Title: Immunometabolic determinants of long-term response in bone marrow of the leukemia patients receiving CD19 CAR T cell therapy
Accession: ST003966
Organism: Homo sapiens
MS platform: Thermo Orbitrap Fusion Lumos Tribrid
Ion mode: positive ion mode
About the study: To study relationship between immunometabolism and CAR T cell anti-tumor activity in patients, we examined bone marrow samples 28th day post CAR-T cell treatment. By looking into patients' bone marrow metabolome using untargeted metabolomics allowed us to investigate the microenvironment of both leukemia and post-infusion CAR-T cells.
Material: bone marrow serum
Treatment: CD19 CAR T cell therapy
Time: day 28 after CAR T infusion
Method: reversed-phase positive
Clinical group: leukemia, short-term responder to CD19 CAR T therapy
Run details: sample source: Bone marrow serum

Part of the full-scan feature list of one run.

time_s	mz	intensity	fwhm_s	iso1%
379	115.964	7.0e5	11	-
379	151.097	6.9e5	36	-
379	211.133	6.4e5	3	-
379	137.132	6.1e5	3	-
379	102.013	6.1e5	45	-
379	156.966	6.0e5	273	-
379	151.072	5.8e5	2	-
380	263.139	2.5e6	2	-
380	645.331	2.3e6	3	30
380	686.808	2.2e6	2	68
380	697.776	2.2e6	2	54
380	465.854	1.8e6	2	-
380	450.881	1.8e6	2	-
380	574.294	1.4e6	3	22
380	463.864	1.2e6	3	-
380	445.252	1.0e6	3	-
380	758.415	1.0e6	3	-
380	469.187	9.2e5	2	-
380	633.756	8.4e5	3	114
380	169.086	6.7e5	11	-
380	468.518	6.1e5	2	-
380	702.777	5.7e5	2	-
380	1020.509	4.5e6	2	52
380	541.723	1.9e6	2	-
380	361.485	1.9e6	2	57
380	358.479	8.0e5	2	71
380	643.793	5.7e5	2	-
381	512.902	1.0e6	2	69
382	248.222	2.4e6	2	-
382	128.951	1.3e6	10	-
382	125.060	8.1e5	5	-
383	180.065	7.5e5	2	-
383	743.675	2.6e6	4	-
383	744.010	1.4e6	4	-
384	497.210	4.6e6	3	88
384	940.695	4.1e6	4	-
384	509.866	3.7e6	3	103
384	503.197	2.1e6	3	63
384	380.649	1.8e6	4	-
384	496.547	1.8e6	3	100
